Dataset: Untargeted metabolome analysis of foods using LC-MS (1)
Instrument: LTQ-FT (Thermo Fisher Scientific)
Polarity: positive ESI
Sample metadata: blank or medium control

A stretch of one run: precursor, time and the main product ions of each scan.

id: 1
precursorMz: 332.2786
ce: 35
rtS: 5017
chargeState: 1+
mz: [126.9913,153.1973,197.8329,279.3388,291.1633,297.7263,301.0789,314.3271,315.0835]
rel: [14.33,35.57,37.84,7.14,14.64,18.37,48.19,100.00,24.85]

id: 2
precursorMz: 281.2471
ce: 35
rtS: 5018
mz: [107.0153,111.0542,119.0974,136.8934,139.0562,149.0003,151.1291,161.0428,163.1223,167.1540,168.9265,175.0859,181.0914,183.1528,185.0233,189.2450,193.1430,197.0688,199.1234,211.1374,223.2048,225.1392,237.1453,239.1785,240.0310,245.2288,261.0580,263.1559]
rel: [7.46,4.57,6.53,5.52,4.60,11.21,6.68,4.08,15.45,4.17,6.16,3.84,12.16,4.24,6.08,4.74,4.20,7.03,8.22,5.44,16.09,17.70,5.45,19.08,4.36,72.46,3.77,100.00]

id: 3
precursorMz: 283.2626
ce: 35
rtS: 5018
mz: [93.0068,94.9371,101.0895,108.8589,110.9485,121.0114,125.0431,133.0027,135.0884,149.1544,154.8913,163.1719,165.1826,169.0950,196.9699,211.0730,212.9418,216.1645,221.2256,225.1722,229.2404,234.2209,236.9779,239.1309,241.2161,241.9173,247.2831,265.1623]
rel: [1.78,7.06,4.04,1.87,4.71,7.15,2.83,2.52,5.89,8.64,2.66,10.67,3.66,2.68,4.08,5.24,10.59,3.50,2.86,15.75,4.06,2.56,5.06,8.17,5.29,6.33,42.65,100.00]

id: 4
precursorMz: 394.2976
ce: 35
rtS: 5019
mz: [130.8832,157.1404,183.1395,199.8431,227.0302,229.1282,245.0393,251.8077,257.2409,260.8948,271.2862,309.0960,313.2637,322.0266,329.9624,330.6838,335.2872,341.2961,345.1460,347.2130,357.9906,359.2133,362.7072,374.2612,376.4413]
rel: [8.23,14.95,10.77,6.45,14.43,21.34,3.84,20.74,20.28,3.47,6.82,4.23,19.42,10.69,10.71,5.34,10.90,100.00,5.33,10.35,13.68,7.74,16.28,6.10,89.40]

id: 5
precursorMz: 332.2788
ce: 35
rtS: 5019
mz: [121.0452,126.9897,146.8801,149.0928,150.9671,191.2398,195.2425,222.9996,227.0958,236.9749,241.1677,279.2435,290.8217,297.1854,301.0947,314.0777,314.9448]
rel: [26.34,34.59,27.05,15.77,17.18,17.75,19.18,19.07,21.89,27.08,67.77,100.00,44.73,56.10,41.46,53.61,39.06]

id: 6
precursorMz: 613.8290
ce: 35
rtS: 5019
mz: [288.1748,473.0803,488.5422,529.4301,543.5489,550.9661,551.7936,559.2355,571.3564,576.4120,577.6303,586.9401,595.0935,596.3229,601.2994]
rel: [6.21,9.24,4.19,19.59,5.69,8.71,18.27,6.18,55.47,38.38,8.71,29.20,28.71,100.00,15.77]

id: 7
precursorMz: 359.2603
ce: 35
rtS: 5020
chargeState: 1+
mz: [149.0714,151.1039,155.1362,164.8089,173.0036,193.2095,194.9190,211.2164,220.9639,231.1035,237.2343,248.3076,257.2438,265.2953,266.2548,267.3172,271.3204,274.9948,289.1583,291.2127,293.1581,311.2001,316.2868,319.2826,329.2253,341.2131,342.4256,350.9467]
rel: [6.30,28.42,5.47,9.53,12.18,14.95,15.42,27.05,5.63,8.31,5.91,5.43,24.69,22.40,6.02,35.69,8.92,9.28,4.80,9.90,13.24,34.55,10.27,13.28,30.27,13.72,100.00,17.19]

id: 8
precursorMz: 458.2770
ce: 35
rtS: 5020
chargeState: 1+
mz: [134.9951,150.1680,171.0132,215.1243,220.2520,239.0758,245.3090,251.1285,295.0541,333.8060,362.8627,371.8176,372.7052,381.1718,386.9757,387.9821,388.9955,391.2251,405.2792,412.1860,416.9407,422.8521,439.9698,441.3260,443.1528]
rel: [2.58,4.51,4.79,2.57,9.20,11.91,8.48,11.25,4.50,12.01,9.47,8.02,4.78,16.86,4.51,5.49,8.37,4.15,4.78,50.15,6.17,3.15,100.00,44.92,7.70]

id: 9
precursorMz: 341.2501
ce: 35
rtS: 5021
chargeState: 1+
mz: [106.8502,121.0541,143.0513,148.9197,161.0807,188.9088,191.2454,203.0960,204.9650,217.2015,229.1389,245.0790,247.2969,269.1938,275.2960,300.0925,305.0022,306.1111,323.3560]
rel: [1.41,2.60,1.15,1.05,1.08,1.84,1.15,1.32,1.42,2.85,1.01,1.08,7.07,1.13,1.37,1.19,1.70,1.11,100.00]

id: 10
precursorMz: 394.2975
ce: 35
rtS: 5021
mz: [156.9418,185.0681,191.0222,205.0464,209.1689,222.7580,245.2820,278.1444,281.9430,323.3229,334.2746,336.3498,341.3249,345.4155,348.1538,349.7413,352.1778,353.3351,365.9940,376.3831,377.3535]
rel: [5.48,18.99,10.48,6.71,9.64,5.16,5.48,6.71,5.12,6.20,2.99,4.78,100.00,6.19,5.13,9.77,21.03,16.31,9.31,32.37,43.53]

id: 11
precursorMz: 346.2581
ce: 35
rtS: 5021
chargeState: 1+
mz: [110.9867,151.0241,175.1301,191.1382,207.1398,209.0668,216.0056,219.0979,232.7486,253.1702,275.3123,279.3458,293.2989,305.0697,310.1478,311.0299,328.3276,329.0966]
rel: [26.32,45.09,31.71,22.33,28.25,20.68,28.83,12.98,28.47,28.69,28.61,100.00,45.46,8.04,17.22,62.70,90.62,20.73]

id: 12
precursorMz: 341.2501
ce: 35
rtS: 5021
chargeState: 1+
mz: [123.1547,137.0294,171.1691,213.2430,247.0861,257.2276,259.2385,271.2546,294.1912,301.2286,307.2237,325.2834]
rel: [1.82,1.34,1.67,1.30,1.97,1.38,1.04,1.21,1.72,1.45,3.74,100.00]

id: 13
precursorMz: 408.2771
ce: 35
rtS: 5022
mz: [120.9409,149.0941,150.9506,168.2049,189.9782,213.0469,224.9429,227.0097,241.2304,265.2756,267.3331,295.3256,313.0280,314.2948,318.8203,323.3282,341.2725,355.0215,355.6985,356.9388,364.3375,367.2631,373.2859,376.9123,380.0560,386.9751,390.3630,391.1250]
rel: [8.01,5.17,4.77,6.63,13.17,11.42,10.36,5.34,16.08,30.00,3.61,5.09,9.31,5.30,17.03,15.82,100.00,5.36,25.63,3.57,27.86,24.63,6.50,17.94,8.62,4.03,64.99,49.63]

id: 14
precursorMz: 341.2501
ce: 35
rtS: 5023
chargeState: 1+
mz: [109.1235,121.0605,133.1021,134.9941,149.0648,157.0993,163.1910,205.2571,217.1260,219.0509,231.0239,245.1495,247.2485,299.3158,305.2395,323.2684]
rel: [1.31,1.54,1.14,2.78,1.30,2.11,1.50,1.18,1.43,1.28,1.48,1.56,3.98,1.97,4.10,100.00]

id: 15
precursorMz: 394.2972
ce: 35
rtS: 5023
mz: [134.8691,152.9170,173.2172,245.2870,271.0446,279.0718,304.1941,377.0843,384.9338]
rel: [16.10,21.84,57.08,16.97,30.44,40.80,28.32,97.75,100.00]

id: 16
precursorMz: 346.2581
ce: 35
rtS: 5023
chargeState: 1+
mz: [107.0178,123.1469,127.1208,133.1220,135.0284,137.1783,139.0937,152.9786,165.1542,166.8734,169.0440,170.9426,175.0815,198.9533,211.1895,227.1402,235.2109,239.2057,247.1735,275.3130,279.1851,286.2643,293.1066,297.1744,309.8929,311.1047,315.0342,328.1284]
rel: [7.65,10.14,31.30,19.29,12.71,9.84,13.78,24.11,7.44,12.26,19.25,6.76,7.05,10.92,11.29,18.10,6.32,23.88,6.34,36.62,40.31,24.37,13.57,18.10,70.07,39.31,7.20,100.00]

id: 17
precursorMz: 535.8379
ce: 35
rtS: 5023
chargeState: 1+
mz: [306.7518,309.1708,313.2654,331.0118,367.0959,368.2928,377.7773,403.4680,424.8940,433.0103,440.8700,452.4375,474.9744,499.3777,517.1646,518.4471,526.2364]
rel: [40.26,59.57,23.13,13.50,100.00,52.73,49.95,30.49,21.57,36.82,67.38,56.25,36.08,35.91,78.86,73.83,65.04]

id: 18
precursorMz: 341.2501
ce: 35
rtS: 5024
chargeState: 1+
mz: [109.0370,127.0489,136.0519,145.0479,175.2253,215.1822,233.1018,247.0977,273.0794,325.3064,334.3490]
rel: [1.53,1.93,1.63,1.70,1.77,1.35,2.14,2.70,1.37,100.00,2.66]

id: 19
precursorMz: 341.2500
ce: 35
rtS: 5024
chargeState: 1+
mz: [109.0025,121.0498,135.1133,146.9619,149.0608,161.0782,183.1087,203.1446,217.1227,231.1942,245.2176,247.2111,271.2108,295.2422,299.2315,305.3281,323.3515]
rel: [1.81,1.83,3.27,1.51,1.48,1.17,1.28,1.55,3.22,2.03,1.58,2.85,1.32,1.26,1.07,4.02,100.00]

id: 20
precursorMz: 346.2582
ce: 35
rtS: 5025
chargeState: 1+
mz: [120.9741,137.0779,138.0337,138.9912,150.8246,157.1573,165.0249,177.1573,195.1477,197.0854,216.1307,227.2190,228.0656,231.1277,235.1638,239.1869,241.0989,271.0493,273.2261,275.2602,279.2561,286.2217,293.2998,309.9606,313.8858,314.8319,328.1776,329.1385]
rel: [11.79,6.63,7.04,14.84,5.83,4.96,30.74,13.20,7.58,12.32,8.35,14.83,13.89,19.92,7.66,14.43,13.90,8.62,10.20,14.00,51.95,16.24,53.47,25.07,9.54,47.88,100.00,31.45]

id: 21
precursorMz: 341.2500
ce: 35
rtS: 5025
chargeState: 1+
mz: [181.1514,189.0540,193.1614,246.9763,307.3454,325.2296]
rel: [1.06,1.17,1.15,2.06,5.10,100.00]

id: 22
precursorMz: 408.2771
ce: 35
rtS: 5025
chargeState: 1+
mz: [130.0019,133.0288,137.0640,167.1882,182.8601,187.2362,197.2287,205.1289,253.1561,267.2653,281.3397,285.1985,316.1850,323.3676,341.4050,343.9762,363.2742,367.3578,391.3671,400.4338]
rel: [14.01,41.26,13.32,13.34,29.27,26.22,18.96,21.30,55.22,28.96,11.18,12.26,10.11,100.00,85.50,78.61,28.88,20.29,16.56,91.46]

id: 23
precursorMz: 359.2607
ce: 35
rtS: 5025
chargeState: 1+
mz: [113.0351,123.0225,136.9542,152.9828,154.9181,165.1357,167.1029,195.0616,197.1352,199.0486,207.0014,209.0900,225.0309,230.8916,248.9390,252.1956,266.2712,274.9873,286.1043,289.3565,293.1585,300.3489,310.8898,316.7714,325.1720,329.0804,342.1320,342.9972]
rel: [2.89,6.05,1.96,4.16,2.71,3.63,5.04,5.35,3.83,4.85,4.22,8.29,2.13,4.04,4.76,6.67,7.47,7.82,3.18,3.53,11.82,1.90,14.51,2.37,1.91,11.72,100.00,5.78]

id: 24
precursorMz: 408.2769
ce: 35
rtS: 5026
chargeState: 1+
mz: [149.1569,156.8987,212.0316,222.0984,232.9268,248.9986,253.0500,254.0759,257.1391,265.1631,298.9889,311.6843,318.1449,318.8603,323.3534,336.1791,337.2205,341.2444,358.7531,366.9799,373.3892,376.9511,380.9843,381.8062,389.8265,390.4494,391.4260,393.3190]
rel: [10.49,10.81,9.16,12.65,7.09,7.50,4.67,5.74,12.41,22.63,9.80,9.26,8.43,81.93,32.86,8.73,6.04,100.00,6.47,31.98,18.14,14.90,5.88,12.30,39.55,54.35,13.02,7.18]

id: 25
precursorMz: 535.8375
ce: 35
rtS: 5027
mz: [273.1222,309.2829,320.3668,349.1543,386.2180,397.2315,418.3562,443.7468,471.6514,477.3745,487.1870,491.7272,517.3979]
rel: [42.04,25.39,53.32,38.18,38.77,34.50,34.33,51.76,100.00,25.39,34.33,52.15,70.02]

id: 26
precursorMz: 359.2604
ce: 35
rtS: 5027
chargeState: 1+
mz: [105.0119,109.0017,126.9716,134.9708,165.0648,183.2243,187.0425,190.0241,193.1121,197.0981,217.2257,225.1539,233.2470,235.1861,237.0659,251.2043,257.2004,266.1448,281.0026,289.7204,306.3062,314.9986,316.1004,325.3421,329.0056,337.1170,341.6946,342.3531]
rel: [2.42,2.67,7.51,3.33,2.45,18.40,4.44,3.73,6.60,2.92,6.26,2.77,2.49,3.00,2.92,14.49,2.61,4.21,5.21,3.84,3.88,2.39,2.47,6.21,4.95,7.20,25.42,100.00]

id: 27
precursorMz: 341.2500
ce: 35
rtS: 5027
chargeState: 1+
mz: [130.0264,135.9443,148.9535,154.0099,155.0667,166.9233,184.0966,203.1524,226.0302,228.0329,231.0897,245.1491,251.2032,283.3026,293.0171,297.2545,299.1875,311.1162,323.1929,324.2967]
rel: [1.50,2.41,2.22,1.55,1.31,2.55,1.18,4.54,1.86,3.27,2.37,1.28,2.76,1.82,8.10,3.65,1.13,2.91,1.13,100.00]

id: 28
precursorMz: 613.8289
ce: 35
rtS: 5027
mz: [280.1536,316.1848,370.3022,501.2501,513.2472,532.9777,537.8840,567.4436,568.3013,577.2075,596.0534,597.3264]
rel: [14.65,26.20,64.31,21.22,72.02,37.60,29.91,41.33,20.84,83.20,100.00,59.57]

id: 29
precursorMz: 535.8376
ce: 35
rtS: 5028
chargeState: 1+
mz: [217.1088,261.1819,283.2432,293.9459,297.3191,307.3676,312.0566,313.3734,332.3594,377.3680,390.7410,423.1665,423.9683,459.9039,461.5497,464.0734,474.3741,490.3909,499.0486,504.3410,506.6581,517.2431,518.1457,520.9399]
rel: [24.52,15.91,12.87,8.56,14.66,9.25,11.48,25.68,27.17,30.32,8.03,18.19,6.20,26.73,23.02,9.12,19.15,43.70,32.86,12.07,14.62,100.00,48.44,23.47]

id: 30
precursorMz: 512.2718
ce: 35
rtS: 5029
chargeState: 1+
mz: [219.1464,305.1047,337.3297,371.2921,378.1472,390.2829,400.2051,420.2643,434.2022,437.8799,440.7515,445.6700,450.1479,454.1063,457.0932,463.1514,467.4594,476.1750,484.3531,487.7188,493.9074,495.0943]
rel: [21.91,13.24,9.26,19.13,10.99,17.19,23.12,5.88,26.78,20.25,13.55,10.97,8.71,17.55,8.16,12.67,13.78,64.60,8.44,9.27,87.06,100.00]

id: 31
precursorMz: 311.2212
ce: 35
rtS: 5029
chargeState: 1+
mz: [91.0503,128.9615,137.0909,140.9984,153.0989,176.9312,181.1676,192.9784,211.2376,217.2308,224.9844,226.7373,237.1740,251.1638,253.1881,254.8946,269.2007,270.1152,275.2448,283.1170,289.1703,293.1833]
rel: [1.61,1.73,1.17,1.12,1.96,3.70,1.68,6.73,1.90,3.28,1.51,1.71,1.19,2.70,3.84,1.16,2.71,2.63,21.59,2.30,6.72,100.00]

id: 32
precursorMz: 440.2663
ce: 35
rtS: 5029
mz: [133.0099,142.8937,152.9111,167.0547,177.1078,184.9892,217.1280,269.0986,341.1069,348.3142,351.4202,357.0668,365.9584,388.6948,394.2588,398.1516,403.2784,409.3712,422.1729,423.1768]
rel: [11.10,9.67,5.23,5.03,5.90,5.05,3.00,11.71,4.17,3.29,12.33,14.26,3.28,14.26,13.21,3.29,16.11,48.02,100.00,26.83]

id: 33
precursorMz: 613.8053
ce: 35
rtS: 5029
mz: [286.8859,360.8925,469.3679,551.2535,563.3298,566.8061,568.3820,573.0386,594.9815,596.3831]
rel: [22.80,28.42,21.02,100.00,50.00,24.72,17.29,95.90,55.57,68.16]

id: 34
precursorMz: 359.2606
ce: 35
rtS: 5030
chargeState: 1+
mz: [133.0567,143.0949,165.1782,182.9423,247.1339,251.2368,251.8389,253.1165,254.2701,267.0880,283.2020,285.0199,290.8516,315.0291,323.3216,341.2452,341.8790]
rel: [4.61,1.62,1.13,1.30,10.17,23.72,1.66,1.15,3.49,2.53,2.66,2.21,2.46,1.98,7.70,100.00,2.01]

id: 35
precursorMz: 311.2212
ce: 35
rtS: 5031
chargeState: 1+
mz: [125.0928,154.8871,169.1143,180.9477,183.1010,195.2104,197.0561,199.1150,211.1035,213.2062,215.1588,225.0558,227.2386,247.2384,251.1346,253.1133,267.1910,269.0690,270.0526,275.2631,283.1468,293.2335,301.9284]
rel: [1.71,1.87,1.50,3.20,1.46,2.15,2.42,2.33,3.82,2.65,3.00,1.13,1.23,2.11,4.18,3.55,1.40,3.76,1.66,17.26,3.82,100.00,1.69]

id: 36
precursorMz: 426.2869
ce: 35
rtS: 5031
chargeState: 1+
mz: [154.8331,161.2046,187.0401,217.1180,227.8394,257.1103,271.9627,281.3188,282.3162,312.0991,322.2209,326.1391,338.3925,340.0173,351.1550,354.2332,357.1646,365.3853,369.3611,377.2951,381.1651,385.1143,390.7411,396.2630,408.2696,409.0941,410.0497,411.2503]
rel: [2.57,2.64,2.00,7.28,2.65,5.76,3.38,8.80,3.01,2.12,2.75,2.86,2.14,7.32,2.70,1.91,3.85,5.08,4.25,7.31,2.67,13.33,2.82,3.60,100.00,2.98,8.46,22.85]

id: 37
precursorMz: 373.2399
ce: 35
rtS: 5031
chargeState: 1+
mz: [120.0479,121.0782,141.0073,155.0382,161.0347,167.0809,175.2075,214.9469,225.2606,231.1921,246.2976,253.2987,257.0122,258.9763,265.3024,272.9980,281.2629,286.2142,290.9354,294.0261,299.2457,319.1441,327.0455,355.3775,356.2804]
rel: [2.68,3.55,2.50,4.45,9.12,4.50,7.64,3.24,6.33,8.27,11.37,4.26,2.31,3.37,13.75,1.74,12.79,8.37,2.60,4.18,3.06,6.23,4.73,100.00,10.59]

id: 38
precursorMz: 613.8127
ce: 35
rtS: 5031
mz: [225.1826,237.1053,252.2152,307.3593,336.1273,356.2728,356.9673,359.1845,403.0510,415.3229,423.7440,448.4609,464.7068,465.3477,497.6558,537.1338,556.3376,561.6506,567.3909,581.2833,583.1913,595.2640,596.2961,596.9313,598.8723]
rel: [17.83,9.94,4.74,51.95,6.48,12.03,21.11,16.05,11.93,9.38,21.50,16.81,23.40,10.77,7.65,69.29,38.75,7.81,67.48,65.53,5.93,56.01,100.00,3.56,11.66]

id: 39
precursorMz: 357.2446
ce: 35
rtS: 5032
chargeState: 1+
mz: [186.9061,247.2144,255.1907,265.2719,269.2754,287.9761,316.3467,323.1637,341.1956]
rel: [2.96,2.65,6.21,16.67,1.42,2.42,1.08,3.10,100.00]

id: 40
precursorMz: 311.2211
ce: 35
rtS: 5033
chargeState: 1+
mz: [117.1043,133.1500,134.8941,138.0300,139.0460,148.9293,152.9266,177.0214,181.0877,191.0873,194.9414,205.0719,223.1761,225.1619,226.9806,229.2171,238.9766,251.2332,253.2131,255.1428,269.3397,275.3184,276.9968,287.7045,293.2112]
rel: [2.95,2.27,1.18,2.10,1.74,1.59,1.25,4.03,5.21,3.09,3.38,3.75,1.79,2.30,2.05,2.61,2.53,7.13,7.48,1.51,4.16,3.77,2.47,1.16,100.00]

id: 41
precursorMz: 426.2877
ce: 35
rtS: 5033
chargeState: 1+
mz: [135.1103,161.1498,171.0029,221.2012,222.0939,222.9772,242.0764,253.0271,281.3013,303.7629,316.7908,329.9822,334.3747,372.2220,390.8556,395.3766,398.3477,406.1635,408.2853,409.4423,410.7209]
rel: [5.97,4.01,13.54,6.52,3.95,9.19,2.32,10.17,7.64,11.27,1.75,1.56,2.49,5.02,24.71,15.28,2.31,2.50,100.00,9.40,7.83]

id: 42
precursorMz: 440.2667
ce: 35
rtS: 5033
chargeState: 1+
mz: [135.1576,147.0149,169.0098,173.1587,199.2139,227.0899,237.1899,253.0523,281.1965,295.1460,309.3699,323.2239,336.9088,341.2493,368.1410,373.4468,376.2357,380.2254,384.0256,395.0603,396.6613,399.2567,404.3662,405.1042,421.3551,422.3535,423.2813,424.2008]
rel: [28.76,29.17,17.65,14.33,26.98,35.91,21.56,15.38,35.11,22.64,25.05,30.22,21.19,23.78,17.63,17.35,15.47,25.95,16.52,16.16,24.15,28.17,93.99,35.82,100.00,73.34,75.24,20.57]

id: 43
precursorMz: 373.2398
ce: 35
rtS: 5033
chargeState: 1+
mz: [106.9520,116.8445,130.9274,142.9317,149.0651,166.9952,173.0156,181.1059,187.0241,197.2162,225.0882,229.2713,239.0799,247.1237,261.2262,265.2870,272.7605,279.2642,281.2896,283.0270,300.9586,307.2859,326.9522,331.0951,337.1658,339.1330,355.3720,364.1270]
rel: [3.27,3.91,4.21,2.73,2.19,3.36,11.27,2.03,1.71,5.15,3.29,1.84,2.15,4.86,2.12,2.19,4.50,18.04,18.20,1.95,1.87,2.59,2.03,4.23,11.21,6.67,100.00,3.84]

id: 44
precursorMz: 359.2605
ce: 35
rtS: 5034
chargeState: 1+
mz: [106.9527,133.1053,153.0225,197.0477,211.2529,229.2016,233.0292,249.1436,251.2348,263.2676,313.1064,315.2816,341.3267]
rel: [1.02,2.71,1.07,1.67,1.24,1.11,1.58,2.20,25.39,1.28,2.91,2.27,100.00]

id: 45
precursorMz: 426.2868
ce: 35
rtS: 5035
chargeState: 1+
mz: [128.1425,211.0154,258.7494,270.2803,279.1774,284.0167,315.1589,332.2316,339.0981,368.1888,372.7549,385.2079,407.7862,411.3858]
rel: [7.14,7.15,13.42,23.82,7.65,23.07,14.12,25.66,26.05,5.65,6.18,16.59,100.00,11.95]

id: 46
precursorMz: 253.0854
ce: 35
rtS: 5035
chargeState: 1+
mz: [85.0457,94.9979,108.9212,110.9468,133.1194,143.1001,147.1928,151.0458,152.0995,154.8336,157.8265,161.0055,168.9868,171.0566,175.0569,179.1586,192.9454,194.0433,195.1894,197.2385,203.2546,208.9548,211.0780,217.2303,225.1751,232.0804,235.1708,238.1728]
rel: [2.60,2.51,3.34,3.48,6.60,4.35,2.18,55.03,3.41,6.29,3.45,3.77,7.84,3.99,3.08,5.08,11.49,3.54,10.72,7.03,3.08,2.71,17.32,22.58,26.05,9.25,100.00,7.62]

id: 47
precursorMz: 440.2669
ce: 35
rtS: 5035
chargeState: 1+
mz: [130.9403,161.1096,190.9587,193.1445,227.1417,229.1107,247.2665,257.0208,261.3239,275.1503,282.0851,301.2646,302.1559,333.0397,340.3339,341.1330,349.9196,353.0828,355.1418,368.9842,387.3328,393.9408,399.0131,405.1979,409.2723,410.1928,422.2138,423.1538]
rel: [5.14,3.93,2.22,2.38,2.38,2.69,4.35,3.00,4.25,5.65,11.85,14.26,2.85,8.27,8.83,5.90,14.37,16.49,4.55,7.38,11.12,2.23,16.52,16.38,16.25,3.87,100.00,16.92]

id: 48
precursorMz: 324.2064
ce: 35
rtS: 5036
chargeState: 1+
mz: [212.0859,268.1631,306.3507]
rel: [2.04,100.00,1.61]

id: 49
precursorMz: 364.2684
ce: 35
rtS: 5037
mz: [141.1670,147.0407,151.0461,155.1391,168.9559,177.0720,179.0000,196.0393,211.2615,215.1472,223.0075,302.9984,304.1859,315.1784,321.8517,328.2347,346.2625,347.1997]
rel: [20.04,7.11,7.82,7.30,6.02,9.20,8.18,4.08,4.80,8.86,9.39,6.05,19.48,18.74,2.64,11.51,100.00,50.34]

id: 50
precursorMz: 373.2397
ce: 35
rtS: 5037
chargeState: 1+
mz: [140.8373,156.8889,160.8836,175.1053,182.9824,186.9344,188.7748,215.2043,216.8225,225.1992,229.0204,235.1364,251.2278,263.0224,279.2128,281.2905,289.3594,295.1346,299.0884,329.2010,337.1388,339.1988,342.3370,352.8080,355.2312]
rel: [1.67,2.20,1.17,3.15,4.60,1.24,1.35,1.39,1.08,3.31,2.28,1.49,4.64,3.22,20.53,8.48,1.50,4.16,5.11,1.40,16.67,3.02,4.35,3.50,100.00]

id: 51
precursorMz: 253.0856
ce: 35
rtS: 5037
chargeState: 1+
mz: [112.0843,128.8402,135.0051,137.1098,148.9701,151.0205,153.1702,155.1948,164.9031,167.1501,175.0591,177.0089,178.9928,182.1888,188.9965,191.0014,195.0063,196.9525,205.9982,207.1657,211.1741,211.8579,217.1189,225.1381,226.2808,231.9355,235.1198,238.1735]
rel: [3.73,15.64,11.85,5.50,3.04,64.31,2.96,5.46,10.19,10.38,8.24,11.34,3.87,4.08,3.56,3.71,18.51,12.73,4.78,9.38,4.40,8.40,18.58,15.86,5.01,3.59,100.00,15.05]
